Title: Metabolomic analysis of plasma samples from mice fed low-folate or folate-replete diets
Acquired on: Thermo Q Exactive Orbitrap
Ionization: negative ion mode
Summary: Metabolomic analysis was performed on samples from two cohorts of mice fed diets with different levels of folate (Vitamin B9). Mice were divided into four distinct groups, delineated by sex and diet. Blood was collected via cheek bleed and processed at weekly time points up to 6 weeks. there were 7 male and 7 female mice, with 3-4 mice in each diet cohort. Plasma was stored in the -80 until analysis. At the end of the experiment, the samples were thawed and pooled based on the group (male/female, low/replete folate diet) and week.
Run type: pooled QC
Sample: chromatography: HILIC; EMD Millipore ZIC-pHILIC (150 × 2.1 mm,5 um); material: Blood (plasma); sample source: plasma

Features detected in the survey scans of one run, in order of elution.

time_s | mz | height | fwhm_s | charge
104 | 321.244 | 2.0e5 | 15 | -
104 | 792.544 | 2.0e5 | 16 | -
104 | 415.286 | 1.8e5 | 8 | -
104 | 609.364 | 1.8e5 | 18 | -
105 | 265.218 | 4.6e5 | 14 | -
105 | 265.157 | 3.6e5 | 7 | -
105 | 195.176 | 2.1e5 | 8 | -
105 | 210.163 | 2.0e5 | 15 | -
105 | 79.957 | 1.8e5 | 23 | -
105 | 439.274 | 1.5e5 | 18 | -
105 | 508.277 | 1.4e5 | 9 | -
106 | 339.255 | 4.5e5 | 13 | -
106 | 253.232 | 4.2e5 | 5 | -
106 | 291.037 | 3.7e5 | 8 | -
106 | 247.171 | 2.5e5 | 9 | -
106 | 463.344 | 2.4e5 | 20 | -
106 | 294.171 | 2.2e5 | 7 | -
106 | 301.228 | 2.1e5 | 15 | -
106 | 265.181 | 2.0e5 | 9 | -
106 | 389.271 | 1.6e5 | 24 | -
106 | 429.302 | 1.6e5 | 13 | -
108 | 209.155 | 4.6e5 | 11 | -
108 | 566.327 | 4.3e5 | 16 | -
108 | 610.376 | 3.5e5 | 22 | -
108 | 492.310 | 2.9e5 | 23 | -
108 | 507.253 | 2.5e5 | 15 | -
108 | 471.349 | 2.1e5 | 20 | -
108 | 241.073 | 2.0e5 | 10 | -
108 | 207.139 | 1.6e5 | 10 | -
108 | 501.300 | 1.6e5 | 7 | -
108 | 598.316 | 1.5e5 | 11 | -
108 | 672.471 | 1.3e5 | 8 | -
109 | 223.134 | 4.0e5 | 9 | -
109 | 293.213 | 3.8e5 | 13 | -
109 | 211.171 | 3.6e5 | 9 | -
109 | 231.168 | 3.5e5 | 16 | -
109 | 849.609 | 3.4e5 | 18 | -
109 | 608.358 | 3.3e5 | 21 | -
109 | 580.394 | 2.4e5 | 22 | -
109 | 340.214 | 1.9e5 | 14 | -
109 | 523.361 | 1.8e5 | 17 | -
109 | 503.301 | 1.7e5 | 25 | -
109 | 168.990 | 1.6e5 | 5 | -
109 | 956.605 | 1.3e5 | 18 | -
109 | 268.230 | 1.1e5 | 5 | -
109 | 436.284 | 1.1e5 | 8 | -
110 | 267.197 | 4.0e5 | 14 | -
110 | 315.254 | 3.9e5 | 13 | -
110 | 332.037 | 3.7e5 | 8 | -
110 | 484.259 | 3.6e5 | 18 | -
110 | 125.900 | 3.4e5 | 31 | -
110 | 559.336 | 3.2e5 | 20 | -
110 | 469.366 | 2.8e5 | 13 | -
110 | 255.342 | 2.3e5 | 8 | -
110 | 508.259 | 2.3e5 | 16 | -
110 | 226.182 | 2.1e5 | 20 | -
110 | 358.224 | 2.1e5 | 13 | -
110 | 461.328 | 2.1e5 | 13 | -
110 | 612.392 | 2.0e5 | 17 | -
110 | 254.177 | 1.9e5 | 7 | -
110 | 279.358 | 1.8e5 | 8 | -
110 | 544.341 | 1.7e5 | 15 | -
110 | 170.119 | 1.6e5 | 7 | -
110 | 603.465 | 1.5e5 | 11 | -
110 | 363.255 | 1.4e5 | 7 | -
110 | 794.560 | 1.3e5 | 21 | -
110 | 494.266 | 1.1e5 | 16 | -
111 | 215.166 | 4.3e5 | 9 | -
111 | 330.265 | 3.9e5 | 15 | -
111 | 209.119 | 3.7e5 | 8 | -
111 | 462.273 | 3.0e5 | 16 | -
111 | 240.161 | 2.7e5 | 7 | -
111 | 603.315 | 2.5e5 | 17 | -
111 | 490.295 | 2.4e5 | 8 | -
111 | 543.329 | 1.9e5 | 17 | -
111 | 328.214 | 1.8e5 | 7 | -
111 | 568.364 | 1.3e5 | 15 | -
111 | 294.244 | 1.0e5 | 8 | -
112 | 488.279 | 4.4e5 | 20 | 1
112 | 250.145 | 4.3e5 | 8 | -
112 | 251.166 | 4.1e5 | 10 | -
112 | 329.672 | 3.6e5 | 14 | -
112 | 468.250 | 3.5e5 | 20 | -
112 | 519.329 | 3.0e5 | 22 | -
112 | 269.140 | 3.0e5 | 10 | -
112 | 183.103 | 2.7e5 | 14 | -
112 | 211.134 | 2.4e5 | 15 | -
112 | 335.223 | 2.0e5 | 18 | -
112 | 485.266 | 2.0e5 | 16 | -
112 | 263.165 | 1.5e5 | 11 | -
112 | 329.191 | 1.5e5 | 14 | -
112 | 356.209 | 1.4e5 | 12 | -
112 | 942.592 | 1.1e5 | 14 | -
113 | 252.161 | 4.0e5 | 8 | -
113 | 522.357 | 4.0e5 | 26 | -
113 | 251.129 | 3.2e5 | 13 | -
113 | 928.573 | 3.1e5 | 14 | 1
113 | 266.140 | 3.0e5 | 8 | -
113 | 952.575 | 2.9e5 | 14 | -
113 | 337.239 | 2.5e5 | 11 | -
113 | 496.277 | 2.1e5 | 20 | -
113 | 314.198 | 1.8e5 | 13 | -
113 | 181.124 | 1.8e5 | 10 | -
113 | 331.250 | 1.8e5 | 12 | -
113 | 227.166 | 1.4e5 | 14 | -
113 | 568.328 | 1.4e5 | 12 | -
113 | 521.345 | 1.4e5 | 16 | -
114 | 570.344 | 4.2e5 | 21 | -
114 | 270.171 | 2.8e5 | 9 | -
114 | 209.095 | 2.3e5 | 8 | -
114 | 904.574 | 2.0e5 | 14 | 1
114 | 287.223 | 1.8e5 | 9 | -
114 | 431.220 | 1.7e5 | 20 | -
114 | 228.161 | 1.7e5 | 8 | -
114 | 423.252 | 1.7e5 | 10 | -
114 | 419.257 | 1.7e5 | 22 | -
114 | 326.235 | 1.5e5 | 13 | -
114 | 268.065 | 1.5e5 | 7 | -
114 | 627.503 | 1.3e5 | 8 | -
114 | 542.346 | 1.3e5 | 20 | -
114 | 932.605 | 1.3e5 | 17 | -
114 | 149.134 | 1.3e5 | 7 | -
114 | 130.931 | 1.1e5 | 22 | -
116 | 578.312 | 4.3e5 | 20 | 1
116 | 180.019 | 3.8e5 | 22 | -
116 | 264.160 | 1.9e5 | 38 | -
116 | 492.250 | 1.8e5 | 13 | -
116 | 540.331 | 1.8e5 | 18 | -
116 | 504.309 | 1.7e5 | 14 | -
116 | 166.041 | 1.6e5 | 5 | -
116 | 78.959 | 1.5e5 | 17 | -
116 | 78.957 | 1.4e5 | 20 | -
116 | 261.008 | 1.4e5 | 8 | -
116 | 954.589 | 1.4e5 | 10 | -
116 | 284.224 | 1.4e5 | 8 | -
116 | 275.187 | 1.3e5 | 6 | -
116 | 233.155 | 1.3e5 | 160 | -
117 | 179.092 | 3.5e5 | 7 | -
117 | 550.316 | 3.2e5 | 23 | -
117 | 149.010 | 2.5e5 | 7 | -
117 | 125.001 | 1.7e5 | 17 | -
117 | 449.328 | 1.6e5 | 9 | -
117 | 109.041 | 1.0e5 | 31 | -
117 | 212.130 | 9.9e4 | 6 | -
118 | 407.221 | 3.7e5 | 20 | 1
118 | 325.239 | 2.7e5 | 12 | -
118 | 349.003 | 1.8e5 | 12 | -
118 | 156.116 | 1.7e5 | 6 | -
118 | 239.141 | 1.6e5 | 242 | -
118 | 365.140 | 1.6e5 | 12 | -
118 | 874.618 | 1.2e5 | 26 | -
118 | 149.097 | 9.2e4 | 9 | -
119 | 520.342 | 3.6e5 | 22 | -
119 | 328.250 | 3.3e5 | 13 | -
119 | 224.130 | 3.2e5 | 13 | -
119 | 329.234 | 2.7e5 | 12 | -
119 | 512.268 | 2.4e5 | 14 | -
119 | 556.372 | 2.1e5 | 15 | -
119 | 231.160 | 2.1e5 | 10 | -
119 | 121.102 | 2.0e5 | 6 | -
119 | 930.587 | 1.5e5 | 14 | -
119 | 323.223 | 1.5e5 | 15 | -
119 | 556.364 | 1.4e5 | 10 | -
119 | 316.042 | 1.3e5 | 8 | -
119 | 333.208 | 1.3e5 | 18 | -
119 | 272.187 | 1.1e5 | 7 | -
119 | 761.550 | 9.7e4 | 7 | -
119 | 989.661 | 9.5e4 | 8 | -
120 | 221.082 | 3.5e5 | 7 | -
120 | 256.192 | 2.5e5 | 8 | -
120 | 281.268 | 2.2e5 | 12 | -
120 | 177.092 | 1.8e5 | 8 | -
120 | 455.220 | 1.8e5 | 21 | -
120 | 214.145 | 1.0e5 | 7 | -
120 | 236.106 | 8.8e4 | 30 | -
120 | 302.234 | 7.8e4 | 7 | -
120 | 369.157 | 7.5e4 | 6 | -
121 | 187.089 | 3.1e5 | 10 | -
121 | 203.129 | 2.4e5 | 10 | -
121 | 147.118 | 1.5e5 | 5 | -
121 | 90.954 | 1.5e5 | 14 | -
121 | 225.114 | 1.2e5 | 18 | -
121 | 367.141 | 7.5e4 | 7 | -
122 | 238.109 | 2.7e5 | 75 | -
122 | 343.214 | 2.6e5 | 10 | -
122 | 333.008 | 2.6e5 | 9 | -
122 | 339.689 | 1.4e5 | 15 | -
122 | 384.186 | 1.3e5 | 8 | -
122 | 239.130 | 9.3e4 | 15 | -
124 | 345.208 | 3.8e5 | 12 | 1
124 | 154.100 | 3.0e5 | 7 | -
124 | 163.077 | 2.3e5 | 6 | -
124 | 321.193 | 1.5e5 | 7 | -
124 | 700.504 | 1.2e5 | 12 | -
124 | 321.208 | 1.1e5 | 8 | -
124 | 217.018 | 1.0e5 | 5 | -
124 | 160.066 | 9.9e4 | 12 | -
124 | 158.119 | 9.6e4 | 5 | -
124 | 385.235 | 9.5e4 | 7 | -
124 | 145.124 | 8.6e4 | 7 | -
124 | 363.219 | 8.3e4 | 12 | -
125 | 213.093 | 4.1e5 | 7 | -
125 | 187.098 | 2.7e5 | 7 | -
125 | 125.900 | 2.7e5 | 6 | -
125 | 225.150 | 2.0e5 | 12 | -
125 | 425.232 | 1.5e5 | 17 | -
125 | 292.128 | 1.2e5 | 8 | -
125 | 299.224 | 1.1e5 | 8 | -
125 | 197.119 | 8.6e4 | 8 | -
125 | 284.187 | 8.5e4 | 7 | -
125 | 344.245 | 8.4e4 | 13 | -
126 | 305.144 | 3.5e5 | 7 | -
126 | 583.258 | 3.3e5 | 10 | 1
126 | 415.198 | 2.7e5 | 7 | -
126 | 148.100 | 1.5e5 | 8 | -
126 | 229.145 | 1.4e5 | 16 | -
126 | 361.203 | 1.3e5 | 12 | -
126 | 379.141 | 1.1e5 | 14 | -
126 | 873.675 | 9.1e4 | 12 | -
126 | 106.041 | 8.2e4 | 39 | -
126 | 251.141 | 7.1e4 | 5 | -
126 | 204.982 | 7.1e4 | 9 | -
126 | 742.543 | 6.9e4 | 15 | -
127 | 142.100 | 2.6e5 | 6 | -
127 | 297.208 | 2.3e5 | 9 | -
127 | 358.170 | 2.1e5 | 6 | -
127 | 344.209 | 1.6e5 | 8 | -
127 | 299.187 | 1.3e5 | 13 | -
127 | 337.039 | 1.2e5 | 9 | -
127 | 347.154 | 1.1e5 | 9 | -
127 | 323.187 | 7.9e4 | 8 | -
127 | 209.130 | 6.3e4 | 7 | -
128 | 249.150 | 4.4e5 | 8 | 2
128 | 295.192 | 4.1e5 | 8 | -
128 | 319.123 | 3.7e5 | 8 | 1
128 | 173.119 | 3.2e5 | 7 | -
128 | 499.308 | 2.3e5 | 8 | -
128 | 281.161 | 2.0e5 | 6 | -
128 | 245.140 | 1.6e5 | 7 | -
128 | 169.087 | 1.5e5 | 21 | -
128 | 170.028 | 1.5e5 | 7 | -
128 | 371.219 | 1.3e5 | 5 | -
128 | 201.114 | 1.3e5 | 20 | -
128 | 196.098 | 1.1e5 | 7 | -
128 | 147.092 | 1.1e5 | 5 | -
128 | 331.192 | 8.9e4 | 12 | -
128 | 263.202 | 8.4e4 | 5 | -
128 | 229.109 | 7.1e4 | 12 | -
128 | 345.229 | 6.6e4 | 10 | -
129 | 377.271 | 3.7e5 | 7 | 1
129 | 175.098 | 3.7e5 | 6 | -
129 | 263.150 | 3.3e5 | 6 | -
129 | 244.156 | 3.2e5 | 6 | -
129 | 145.087 | 3.0e5 | 3 | -
129 | 265.120 | 2.9e5 | 6 | -
129 | 246.114 | 2.7e5 | 6 | -
129 | 249.186 | 2.6e5 | 6 | -
129 | 216.124 | 2.3e5 | 5 | -
129 | 295.156 | 2.0e5 | 10 | -
129 | 365.234 | 1.9e5 | 6 | -
129 | 145.077 | 1.7e5 | 7 | -
129 | 195.176 | 1.7e5 | 3 | -
129 | 210.114 | 1.5e5 | 8 | -
129 | 307.192 | 1.5e5 | 9 | -
129 | 305.176 | 1.5e5 | 8 | -
129 | 387.203 | 1.3e5 | 8 | -
129 | 268.156 | 1.2e5 | 18 | -
129 | 199.098 | 1.2e5 | 15 | -
129 | 285.171 | 1.1e5 | 10 | -
129 | 213.114 | 9.6e4 | 12 | -
129 | 213.077 | 8.8e4 | 15 | -
129 | 211.098 | 8.3e4 | 17 | -
129 | 286.166 | 8.3e4 | 10 | -
129 | 341.198 | 7.5e4 | 13 | -
129 | 227.166 | 7.3e4 | 9 | -
129 | 227.093 | 7.2e4 | 9 | -
129 | 239.093 | 6.4e4 | 8 | -
131 | 243.124 | 4.4e5 | 5 | -
131 | 157.087 | 4.2e5 | 7 | -
131 | 256.156 | 4.1e5 | 6 | -
131 | 293.107 | 3.9e5 | 5 | -
131 | 128.085 | 3.9e5 | 3 | -
131 | 212.130 | 3.8e5 | 7 | -
131 | 258.171 | 3.6e5 | 9 | -
131 | 127.077 | 3.6e5 | 6 | -
131 | 825.739 | 3.5e5 | 7 | 3
131 | 240.125 | 3.4e5 | 6 | -
131 | 315.182 | 3.2e5 | 5 | -
131 | 163.077 | 3.1e5 | 5 | -
131 | 205.109 | 2.9e5 | 6 | -
131 | 297.171 | 2.8e5 | 6 | -
131 | 271.192 | 2.8e5 | 6 | -
131 | 273.171 | 2.5e5 | 6 | -
131 | 237.134 | 2.4e5 | 5 | -
131 | 99.009 | 2.2e5 | 5 | -
131 | 826.742 | 1.9e5 | 8 | -
131 | 188.039 | 1.9e5 | 5 | -
131 | 279.161 | 1.9e5 | 3 | -
131 | 301.166 | 1.7e5 | 3 | -
131 | 246.099 | 1.6e5 | 5 | -
131 | 154.088 | 1.5e5 | 6 | -
131 | 289.130 | 1.5e5 | 3 | -
131 | 376.227 | 1.5e5 | 7 | -
131 | 491.339 | 1.4e5 | 7 | -
131 | 311.187 | 1.4e5 | 10 | -
131 | 189.114 | 1.4e5 | 10 | -
131 | 325.203 | 1.3e5 | 8 | -
131 | 219.124 | 1.3e5 | 6 | -
131 | 337.133 | 1.3e5 | 8 | -
131 | 244.119 | 1.2e5 | 5 | -
131 | 258.135 | 1.2e5 | 6 | -
131 | 313.203 | 1.2e5 | 6 | -
131 | 227.129 | 1.1e5 | 17 | -
131 | 271.155 | 9.6e4 | 12 | -
131 | 184.098 | 9.6e4 | 13 | -
131 | 359.208 | 9.5e4 | 5 | -
131 | 171.067 | 9.5e4 | 71 | -
131 | 185.082 | 9.0e4 | 47 | -
131 | 139.077 | 8.6e4 | 10 | -
131 | 246.208 | 7.8e4 | 9 | -
131 | 505.317 | 7.7e4 | 7 | -
131 | 125.097 | 7.7e4 | 12 | -
131 | 272.151 | 7.4e4 | 8 | -
131 | 135.009 | 7.3e4 | 6 | -
131 | 223.109 | 7.2e4 | 6 | -
131 | 203.093 | 5.9e4 | 8 | -
131 | 414.097 | 5.8e4 | 7 | -
132 | 236.093 | 4.1e5 | 7 | -
132 | 298.167 | 3.8e5 | 5 | -
132 | 429.178 | 3.3e5 | 6 | -
132 | 277.112 | 2.6e5 | 5 | -
132 | 202.109 | 2.6e5 | 14 | -
132 | 526.350 | 1.8e5 | 5 | -
132 | 380.258 | 1.7e5 | 10 | -
132 | 400.199 | 1.7e5 | 7 | -
132 | 261.135 | 1.6e5 | 9 | -
132 | 230.140 | 1.2e5 | 55 | -
132 | 255.664 | 6.7e4 | 6 | -
132 | 329.031 | 6.1e4 | 11 | -
133 | 243.160 | 2.9e5 | 11 | -
133 | 125.900 | 2.0e5 | 30 | -
133 | 163.040 | 1.5e5 | 14 | -
133 | 512.335 | 1.4e5 | 6 | -
134 | 321.148 | 3.1e5 | 11 | 1
134 | 246.992 | 1.9e5 | 10 | -
134 | 827.076 | 9.4e4 | 8 | -
134 | 140.072 | 5.5e4 | 14 | -
134 | 158.119 | 5.1e4 | 12 | -
134 | 883.540 | 4.2e4 | 12 | -
135 | 207.012 | 1.7e5 | 13 | -
135 | 328.123 | 7.4e4 | 8 | -
135 | 226.018 | 7.2e4 | 8 | -
135 | 294.135 | 6.3e4 | 9 | -
135 | 216.071 | 5.6e4 | 12 | -
135 | 216.110 | 4.4e4 | 16 | -
135 | 152.036 | 4.4e4 | 74 | -
135 | 129.052 | 4.1e4 | 12 | -
135 | 193.109 | 4.1e4 | 14 | -
135 | 121.077 | 3.9e4 | 9 | -
135 | 310.130 | 3.6e4 | 12 | -
136 | 182.046 | 2.3e5 | 14 | 1
136 | 91.055 | 5.2e4 | 12 | -
136 | 762.513 | 4.6e4 | 11 | -
136 | 105.056 | 4.5e4 | 18 | -
138 | 169.099 | 2.3e5 | 115 | -
138 | 242.050 | 1.9e5 | 13 | 1
138 | 194.906 | 1.5e5 | 12 | -
138 | 248.974 | 7.5e4 | 108 | -
138 | 215.002 | 6.5e4 | 7 | -
138 | 129.061 | 6.2e4 | 9 | -
138 | 725.515 | 6.1e4 | 33 | -
138 | 208.066 | 5.6e4 | 15 | -
138 | 144.046 | 5.3e4 | 11 | -
139 | 390.054 | 9.2e4 | 9 | -
139 | 232.024 | 9.2e4 | 13 | -
139 | 176.987 | 4.6e4 | 6 | -
139 | 281.151 | 3.9e4 | 12 | -
140 | 201.133 | 5.8e4 | 14 | -
140 | 474.147 | 5.3e4 | 11 | -
140 | 283.156 | 5.1e4 | 28 | -
140 | 861.556 | 3.7e4 | 13 | -
140 | 466.309 | 3.6e4 | 94 | -
141 | 199.007 | 1.5e5 | 15 | -
141 | 239.998 | 9.3e4 | 9 | -
141 | 132.057 | 6.4e4 | 43 | -
141 | 395.992 | 3.6e4 | 7 | -
142 | 213.964 | 3.2e5 | 9 | -
142 | 146.025 | 1.3e5 | 13 | -
142 | 116.929 | 1.2e5 | 54 | -
142 | 224.023 | 8.2e4 | 28 | -
142 | 236.049 | 4.1e4 | 14 | -
143 | 203.002 | 1.7e5 | 9 | -
143 | 130.088 | 1.0e5 | 34 | -
143 | 112.986 | 6.2e4 | 9 | -
143 | 92.984 | 6.1e4 | 30 | -
145 | 700.505 | 4.2e4 | 31 | -
145 | 149.010 | 4.0e4 | 35 | -
146 | 93.034 | 3.5e5 | 7 | -
147 | 149.001 | 1.7e5 | 12 | 1
147 | 79.957 | 1.6e5 | 8 | -
